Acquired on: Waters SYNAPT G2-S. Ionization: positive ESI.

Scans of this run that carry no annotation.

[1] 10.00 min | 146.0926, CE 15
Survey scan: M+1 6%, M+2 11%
```text
115.1924;65
124.2370;65
130.0530;60
132.0640;51
134.3266;56
146.0898;100
```

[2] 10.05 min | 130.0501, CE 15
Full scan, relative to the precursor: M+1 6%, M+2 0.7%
```text
102.0540;16
127.4018;44
130.0498;100
```

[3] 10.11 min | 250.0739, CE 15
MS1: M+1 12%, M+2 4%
```text
120.9775;74
120.9839;51
122.9580;76
124.0592;59
127.0324;41
128.0539;54
129.0700;51
147.0808;57
147.0937;51
148.1109;86
149.9856;59
161.0316;51
161.0697;61
174.1230;68
175.1069;51
178.0866;46
178.9696;78
188.1169;49
191.0014;46
192.0024;46
192.9982;70
193.1715;95
194.1869;81
197.0850;73
205.0807;76
211.0099;78
211.2512;70
248.1197;100
```

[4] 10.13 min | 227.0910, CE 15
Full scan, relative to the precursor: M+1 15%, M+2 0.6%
```text
107.0518;27
107.0602;37
115.0892;14
116.0685;14
116.1090;17
120.0832;24
124.0225;17
125.0588;49
127.0320;18
128.0671;27
134.0607;25
142.0854;100
146.1623;19
157.0510;16
170.1136;15
170.9777;27
173.1086;17
179.0437;21
187.1765;17
190.0915;15
195.0709;14
195.9637;16
196.9747;15
208.1702;34
209.1339;14
211.0956;15
213.1129;14
221.7564;20
```

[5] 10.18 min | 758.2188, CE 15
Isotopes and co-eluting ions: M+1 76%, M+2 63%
```text
147.0656;13
149.0468;7
207.0333;16
221.0842;28
222.0860;7
266.9991;14
281.0504;100
282.0520;25
299.0616;9
324.9851;8
326.9652;21
341.0100;11
341.0175;44
342.0205;15
343.0121;11
355.0709;16
356.0672;5
357.0620;6
415.0345;18
417.0295;6
429.0817;8
429.0938;5
430.0876;6
503.1048;18
504.1023;7
505.1008;5
758.2126;9
758.2255;6
```

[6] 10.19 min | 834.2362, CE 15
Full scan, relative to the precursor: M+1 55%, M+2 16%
```text
147.0662;21
149.0430;11
207.0315;40
221.0847;89
222.0840;19
266.9981;40
267.9970;13
268.9925;11
281.0470;36
281.0542;35
282.0509;58
283.0495;26
326.9637;19
341.0158;34
342.0186;15
343.0207;10
355.0675;84
355.0747;48
356.0704;100
357.0664;46
358.0672;9
415.0411;9
416.0358;17
429.0878;12
430.0926;13
503.1032;10
504.1085;11
834.2332;19
```

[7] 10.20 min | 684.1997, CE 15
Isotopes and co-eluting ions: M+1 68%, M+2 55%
```text
147.0648;13
149.0453;10
207.0324;30
221.0832;32
222.0863;9
225.0427;8
266.9993;28
268.0021;8
281.0511;43
282.0563;6
324.9850;11
325.9828;7
325.9911;7
341.0168;100
342.0154;24
342.0286;6
343.0159;16
355.0632;11
355.0713;24
356.0654;8
356.0725;8
357.0669;14
384.9536;6
400.9822;16
429.0873;49
430.0899;20
431.0849;13
684.2007;6
```

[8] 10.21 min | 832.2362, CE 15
```text
147.0656;14
147.0697;5
149.0445;6
207.0332;15
221.0848;50
222.0816;8
225.0425;5
265.0195;4
266.9964;17
267.0045;12
267.9983;7
281.0506;75
282.0533;20
283.0461;8
299.0592;7
324.9838;5
326.9655;14
341.0155;29
342.0166;9
343.0252;3
355.0693;100
356.0687;24
357.0679;18
400.9836;12
415.0349;7
429.0887;7
469.8180;4
832.2388;12
```

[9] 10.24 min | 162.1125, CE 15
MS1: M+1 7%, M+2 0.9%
```text
103.0365;57
103.0398;19
118.0850;30
122.0695;28
151.9205;45
162.1089;100
```

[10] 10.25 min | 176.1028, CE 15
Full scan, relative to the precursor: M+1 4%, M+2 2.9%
```text
106.9625;100
109.0553;73
117.0553;80
120.0537;60
130.0974;81
134.0722;62
137.1063;100
157.0412;58
173.1068;54
```

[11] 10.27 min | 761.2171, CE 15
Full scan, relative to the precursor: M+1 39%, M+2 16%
```text
147.0658;30
221.0830;21
222.0871;14
223.0818;25
281.0478;33
281.0543;100
282.0509;84
283.0490;61
284.0464;13
285.0473;14
341.0162;21
342.0118;28
342.0193;44
343.0148;58
344.0144;22
356.0674;24
357.0658;12
415.0381;15
416.0320;15
417.0353;30
418.0315;12
429.0881;12
431.0890;14
504.1082;30
505.1091;16
718.1102;12
761.2117;15
761.2259;15
```

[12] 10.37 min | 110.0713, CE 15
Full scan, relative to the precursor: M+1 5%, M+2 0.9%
```text
100.8997;100
```

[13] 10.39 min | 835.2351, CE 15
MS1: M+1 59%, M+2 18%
```text
147.0660;35
149.0646;15
207.0283;20
221.0854;44
222.0825;15
223.0802;47
266.9940;22
267.0002;24
268.9976;23
281.0509;66
282.0499;64
283.0478;30
326.9641;23
342.0117;16
343.0126;41
344.0142;18
355.0712;100
356.0689;82
357.0629;63
357.0707;65
358.0591;16
358.0693;20
359.0657;15
400.9826;13
402.9847;20
417.0297;24
431.0873;20
835.2391;28
```

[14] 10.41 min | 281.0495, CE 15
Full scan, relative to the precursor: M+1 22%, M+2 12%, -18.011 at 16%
```text
103.9853;41
111.0779;71
136.1115;42
138.0640;53
144.0461;51
146.0456;51
149.1113;47
151.1343;30
163.0954;41
166.1230;38
179.9666;30
193.9799;32
196.9759;42
198.9303;33
202.0527;61
204.1521;43
216.9278;46
219.0478;50
222.9296;33
235.1066;32
238.2096;34
241.2144;43
246.0749;32
248.9863;79
249.9952;34
259.2375;51
265.0198;100
266.9975;83
```

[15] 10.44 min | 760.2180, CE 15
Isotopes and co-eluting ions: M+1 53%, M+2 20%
```text
147.0659;45
147.0725;9
149.0453;28
207.0341;8
208.0288;10
209.0301;10
221.0833;54
222.0865;13
223.0825;9
266.9991;28
267.9964;11
268.9963;9
281.0519;100
282.0498;78
283.0496;42
284.0498;18
326.9661;14
341.0153;58
342.0146;44
343.0139;22
344.0132;28
355.0698;24
415.0315;10
417.0368;13
429.0860;12
430.0895;15
505.1106;13
760.2114;21
```

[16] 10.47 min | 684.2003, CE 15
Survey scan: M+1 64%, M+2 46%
```text
128.9538;4
147.0658;14
148.0701;6
149.0426;6
207.0321;36
208.0333;11
221.0855;33
222.0851;12
265.0187;4
266.9977;15
281.0501;29
281.0579;9
283.0481;5
324.9874;16
326.9627;6
341.0182;100
342.0173;36
343.0171;15
355.0681;32
356.0685;6
356.0757;6
357.0636;5
359.0210;4
400.9915;9
429.0877;45
430.0895;18
431.0881;12
432.0843;5
```

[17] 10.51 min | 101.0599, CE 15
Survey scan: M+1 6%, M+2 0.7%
```text
100.3638;52
100.7151;63
101.1642;100
```

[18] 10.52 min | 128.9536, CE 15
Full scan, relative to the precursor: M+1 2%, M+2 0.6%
```text
117.0554;100
118.0425;24
```

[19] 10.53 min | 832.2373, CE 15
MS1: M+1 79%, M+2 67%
```text
147.0655;20
149.0461;10
207.0322;18
221.0847;61
222.0840;14
225.0440;5
266.9963;34
267.9981;13
281.0507;95
282.0450;5
282.0530;16
283.0464;11
324.9839;6
326.9665;9
341.0172;18
355.0691;100
356.0703;48
357.0667;16
358.0676;5
400.9823;6
415.0384;18
416.0309;5
429.0888;17
503.1073;6
503.1162;5
504.1027;6
505.1005;7
832.2355;16
```

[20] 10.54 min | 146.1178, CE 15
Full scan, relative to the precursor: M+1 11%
```text
115.6901;100
123.1312;73
129.0450;80
129.5322;85
146.1152;73
```

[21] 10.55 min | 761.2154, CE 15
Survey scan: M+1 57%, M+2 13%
```text
128.9535;12
147.0650;31
149.0615;13
208.0308;10
221.0804;9
221.0857;26
223.0823;19
266.9991;17
267.9936;9
281.0510;100
282.0521;23
283.0489;67
327.9614;10
328.9625;12
341.0175;12
342.0190;15
343.0164;51
344.0154;9
356.0718;8
357.0703;11
366.1401;10
417.0345;27
430.0904;8
431.0915;11
432.0844;9
505.0988;8
506.0977;8
761.2224;9
```

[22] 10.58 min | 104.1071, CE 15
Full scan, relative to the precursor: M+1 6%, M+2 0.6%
```text
104.1065;100
```

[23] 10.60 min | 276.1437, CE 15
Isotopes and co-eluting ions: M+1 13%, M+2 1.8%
```text
104.1076;46
115.0385;2
115.1384;1
128.9516;2
144.1007;5
176.9924;1
199.0621;3
201.0458;3
221.0184;100
```

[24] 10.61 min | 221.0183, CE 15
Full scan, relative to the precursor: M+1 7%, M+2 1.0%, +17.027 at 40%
```text
123.0922;23
132.0435;20
149.1057;16
150.1084;15
152.0691;28
160.1142;38
162.9865;17
164.9299;100
167.1516;22
175.9790;19
178.1325;19
190.0959;15
206.1177;25
207.0334;13
221.0149;14
```

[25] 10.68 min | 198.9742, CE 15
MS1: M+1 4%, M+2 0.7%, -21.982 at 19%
```text
106.0675;36
153.0707;100
184.1151;62
184.9459;40
185.0749;62
198.9721;33
```

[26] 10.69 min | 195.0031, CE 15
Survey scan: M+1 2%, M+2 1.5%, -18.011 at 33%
```text
121.0924;37
123.0569;46
136.1102;29
139.0172;96
165.0102;100
166.1611;46
```

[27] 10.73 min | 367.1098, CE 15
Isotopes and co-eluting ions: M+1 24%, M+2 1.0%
```text
115.0235;6
126.9729;8
126.9787;6
137.0696;10
163.1988;7
184.9429;12
203.0513;6
204.0558;24
206.9753;6
221.0183;17
224.0688;9
227.9787;8
241.1532;24
241.1603;8
269.9939;9
291.0312;7
305.0809;8
306.0891;7
309.0311;11
309.3026;12
324.3302;22
325.9602;6
326.9654;21
343.1030;14
349.0972;7
352.1815;7
367.1073;100
367.1129;51
```

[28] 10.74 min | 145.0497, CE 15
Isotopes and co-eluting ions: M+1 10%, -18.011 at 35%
```text
115.8431;100
```

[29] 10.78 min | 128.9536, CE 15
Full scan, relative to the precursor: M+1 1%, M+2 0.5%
```text
129.0717;100
```

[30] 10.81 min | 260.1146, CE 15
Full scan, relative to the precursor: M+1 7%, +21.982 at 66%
```text
100.9876;3
103.0568;7
104.1066;44
105.1102;49
106.1136;5
106.1175;5
111.1012;4
124.9997;100
126.0020;14
127.0056;11
133.0982;5
142.0630;2
158.0579;4
159.0800;5
164.1097;4
164.9904;3
166.0646;4
167.0635;13
184.0741;23
185.0767;33
185.1521;3
185.1868;2
186.0747;8
186.0809;2
190.1141;3
208.2443;4
231.1468;3
231.1508;5
```

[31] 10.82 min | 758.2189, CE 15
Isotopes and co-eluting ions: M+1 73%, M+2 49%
```text
147.0652;25
149.0439;10
207.0307;20
221.0841;33
225.0420;9
266.9967;13
281.0507;100
282.0517;25
283.0450;11
283.0526;8
299.0574;5
324.9827;6
326.9626;14
326.9693;9
327.9651;7
341.0177;54
342.0107;6
342.0186;14
343.0114;5
355.0634;6
355.0696;16
415.0343;17
429.0873;11
430.0891;9
431.0854;5
503.1067;12
504.1046;10
758.2141;16
```

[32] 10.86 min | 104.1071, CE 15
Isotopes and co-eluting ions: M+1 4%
```text
104.3623;100
```

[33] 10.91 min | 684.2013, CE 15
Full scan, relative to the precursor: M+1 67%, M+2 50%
```text
147.0665;10
207.0317;41
208.0316;7
209.0286;5
221.0832;47
222.0857;8
266.9989;41
267.9983;8
268.9959;9
281.0480;16
281.0546;9
324.9865;17
326.9925;5
341.0166;100
342.0172;35
343.0093;12
343.0175;6
355.0683;38
356.0653;11
357.0668;12
400.9774;12
401.9801;5
429.0816;27
429.0914;19
430.0899;21
431.0822;5
431.0924;7
684.1982;12
```

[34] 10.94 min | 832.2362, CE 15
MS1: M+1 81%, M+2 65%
```text
147.0646;15
147.0698;5
207.0336;15
208.0310;5
221.0839;44
222.0850;4
266.9980;36
267.9966;13
268.9967;6
281.0509;74
282.0508;14
283.0507;5
326.9619;7
326.9723;5
341.0181;30
342.0139;6
343.0141;4
355.0685;100
356.0694;42
357.0619;8
357.0708;15
400.9837;8
415.0296;9
429.0835;10
429.0914;5
431.0829;5
503.1042;4
832.2291;4
```

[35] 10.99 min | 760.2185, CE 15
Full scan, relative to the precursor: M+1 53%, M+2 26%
```text
147.0658;31
149.0442;11
149.0629;12
209.0306;9
221.0807;10
221.0865;13
222.0855;12
266.9958;9
267.9984;10
281.0507;100
282.0504;31
283.0432;13
283.0515;16
283.0581;7
299.0585;7
326.9620;8
328.9636;11
341.0138;17
341.0216;22
342.0174;39
343.0157;28
355.0676;14
357.0697;11
415.0420;7
430.0867;18
431.0794;10
504.1066;10
760.2228;11
```

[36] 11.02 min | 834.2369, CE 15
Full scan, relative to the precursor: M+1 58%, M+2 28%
```text
147.0653;23
148.0640;14
149.0459;15
207.0323;26
208.0340;9
221.0843;60
222.0831;25
223.0846;13
267.0002;23
267.9984;46
268.9967;16
281.0511;87
282.0486;27
282.0554;12
283.0456;16
283.0575;14
341.0190;36
342.0164;27
355.0688;100
356.0701;76
357.0682;51
358.0727;11
401.9838;9
415.0352;11
417.0366;12
429.0873;16
505.1068;11
834.2393;23
```

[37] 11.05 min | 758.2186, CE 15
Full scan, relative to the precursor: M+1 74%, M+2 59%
```text
147.0644;17
148.0675;4
149.0462;4
207.0324;16
208.0315;5
221.0849;28
222.0814;4
225.0416;5
266.9989;9
281.0506;100
282.0471;18
282.0566;11
283.0481;20
295.0997;4
326.9584;9
326.9676;15
341.0181;42
342.0202;8
343.0146;9
355.0684;23
356.0705;10
415.0346;15
416.0404;4
429.0856;14
503.1040;17
504.1050;4
505.1015;4
758.2225;6
```

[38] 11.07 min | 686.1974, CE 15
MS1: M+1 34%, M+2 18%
```text
147.0651;37
207.0285;28
207.0341;32
208.0328;18
221.0833;100
222.0796;17
266.9985;33
267.9972;22
268.9952;28
281.0490;29
282.0477;20
325.9872;20
341.0167;85
342.0131;35
342.0227;22
343.0150;77
344.0117;16
355.0672;50
356.0707;23
357.0719;36
401.9853;20
429.0865;33
430.0829;52
431.0807;27
431.0922;36
468.7824;17
569.2072;14
613.0759;15
```

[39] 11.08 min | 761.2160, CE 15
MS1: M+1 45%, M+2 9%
```text
147.0658;18
207.0297;12
208.0338;10
221.0849;29
222.0867;10
224.0873;10
266.9951;15
281.0521;100
282.0458;14
282.0555;10
283.0479;67
284.0445;17
341.0097;10
341.0198;11
342.0215;19
343.0150;16
344.0183;10
355.0707;10
356.0672;17
357.0677;14
358.0644;12
416.0291;10
417.0337;10
429.0816;13
431.0822;14
504.1126;10
761.2069;11
761.2230;17
```

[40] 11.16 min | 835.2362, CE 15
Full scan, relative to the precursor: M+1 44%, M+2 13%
```text
147.0624;10
147.0670;12
208.0326;13
221.0840;52
221.0921;15
222.0822;28
222.0887;11
223.0823;22
266.9970;31
267.0038;19
267.9945;10
281.0514;54
282.0500;41
283.0517;45
326.9681;22
330.9592;12
341.0194;44
342.0191;19
343.0134;12
355.0687;100
356.0641;20
356.0734;48
357.0615;38
357.0703;64
402.9822;14
407.8369;11
431.0868;15
614.3968;12
```

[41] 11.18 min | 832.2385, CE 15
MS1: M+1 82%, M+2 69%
```text
147.0655;21
149.0442;6
207.0267;4
207.0316;13
221.0842;40
222.0849;10
227.0412;4
266.9995;24
267.9979;5
281.0504;59
282.0512;16
283.0482;5
324.9894;5
326.9628;7
326.9701;4
341.0158;22
342.0134;5
343.0172;3
355.0697;100
356.0680;24
357.0632;11
358.0681;6
400.9804;4
415.0357;7
416.0269;5
417.0282;4
429.0899;8
832.2380;13
```

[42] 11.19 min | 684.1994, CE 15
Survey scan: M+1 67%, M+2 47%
```text
147.0654;24
149.0411;7
149.0460;6
207.0325;30
209.0095;5
221.0844;23
222.0843;5
225.0402;6
266.9939;7
267.0002;22
281.0524;29
282.0523;11
324.9851;18
325.9873;7
326.9868;8
341.0164;100
342.0155;39
342.0215;15
343.0141;17
355.0701;29
356.0669;12
356.0757;7
357.0665;7
400.9830;7
429.0895;60
430.0862;14
431.0845;7
684.2027;9
```

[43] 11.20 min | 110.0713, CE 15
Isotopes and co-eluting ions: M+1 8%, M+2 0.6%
```text
110.0753;100
```

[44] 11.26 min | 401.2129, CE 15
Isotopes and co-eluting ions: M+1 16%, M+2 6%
```text
100.0410;24
100.0759;26
112.0884;67
116.0710;50
136.0902;19
140.0807;17
148.0435;24
175.1211;30
180.8960;23
185.1292;29
186.8032;17
186.9106;67
205.1244;19
217.1011;19
233.1003;19
255.2303;18
257.1483;18
258.7515;20
277.1662;20
280.8933;19
283.2614;43
283.2695;24
286.1506;49
304.1567;30
341.0200;19
342.8398;21
383.2091;24
401.2142;100
```

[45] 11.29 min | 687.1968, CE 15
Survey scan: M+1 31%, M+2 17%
```text
207.0292;22
207.0345;18
209.0326;18
217.1012;18
221.0848;53
222.0903;26
223.0838;32
225.0420;23
267.9944;21
268.9948;28
283.0461;21
324.9887;19
326.9908;24
341.0147;53
342.0205;61
343.0096;46
343.0213;55
344.0193;25
345.0084;23
357.0651;53
402.9762;51
429.0879;18
430.0835;22
430.0954;23
431.0859;100
432.0875;21
664.3290;28
687.2007;21
```

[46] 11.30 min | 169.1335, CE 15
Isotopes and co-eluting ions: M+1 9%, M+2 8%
```text
123.1496;33
124.0890;100
136.0777;53
166.0358;58
166.0547;31
```

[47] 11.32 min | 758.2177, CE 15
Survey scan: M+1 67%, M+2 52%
```text
147.0649;22
149.0453;8
207.0291;5
207.0349;11
221.0844;27
266.9948;8
281.0503;100
282.0495;18
283.0477;18
326.9647;19
327.9626;5
341.0169;41
342.0164;10
343.0144;4
355.0695;15
356.0712;5
357.0649;4
415.0371;10
416.0369;7
417.0306;6
429.0839;9
430.0898;7
503.1040;13
503.1143;4
504.1028;5
505.1054;4
758.2159;5
758.2286;4
```

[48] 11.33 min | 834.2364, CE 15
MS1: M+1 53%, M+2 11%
```text
147.0651;23
207.0336;27
221.0777;9
221.0832;37
222.0876;14
223.0859;9
266.9998;43
267.9939;14
281.0513;100
282.0509;31
283.0483;27
326.9642;10
327.9649;12
328.9601;8
341.0067;9
341.0178;20
342.0171;17
344.0169;8
355.0678;94
356.0684;81
357.0657;43
358.0694;7
400.9839;9
415.0346;8
416.0316;8
430.0862;7
431.0851;11
834.2260;10
```

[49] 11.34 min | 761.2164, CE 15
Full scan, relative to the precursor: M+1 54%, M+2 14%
```text
147.0647;78
149.0454;15
149.0625;15
207.0332;39
221.0862;24
222.0831;41
223.0802;39
266.9991;27
268.9938;15
281.0497;100
281.0578;21
282.0500;85
283.0483;77
284.0508;39
326.9643;17
328.9632;34
341.0189;51
342.0150;39
343.0104;19
356.0679;15
357.0671;20
415.0348;35
416.0365;21
417.0262;27
417.0384;27
430.0869;19
504.1075;15
728.7444;18
```

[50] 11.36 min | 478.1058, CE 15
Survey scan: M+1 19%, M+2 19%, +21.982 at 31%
```text
102.0179;9
102.0565;9
114.0384;16
123.1189;23
147.0212;15
156.8133;19
169.0634;13
177.0604;9
193.1227;14
207.0280;11
266.0953;15
278.0656;10
281.2813;21
291.0867;12
330.0166;11
350.1158;11
360.9037;16
380.1269;100
380.1402;25
380.8735;12
381.1422;10
382.1324;14
426.1546;11
437.2888;9
443.2643;10
463.2353;10
471.0314;11
475.9565;11
```

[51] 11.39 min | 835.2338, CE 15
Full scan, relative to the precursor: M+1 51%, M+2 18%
```text
147.0664;44
150.0554;18
207.0323;17
221.0863;44
222.0859;32
223.0818;22
266.9974;29
267.9988;25
268.9957;36
281.0439;24
281.0502;100
282.0505;22
283.0432;33
283.0546;40
341.0160;55
343.0102;45
344.0126;56
355.0622;47
355.0722;54
356.0683;91
357.0648;87
358.0612;38
358.0715;20
416.0327;28
432.0861;22
547.0868;15
600.2845;17
835.2361;18
```
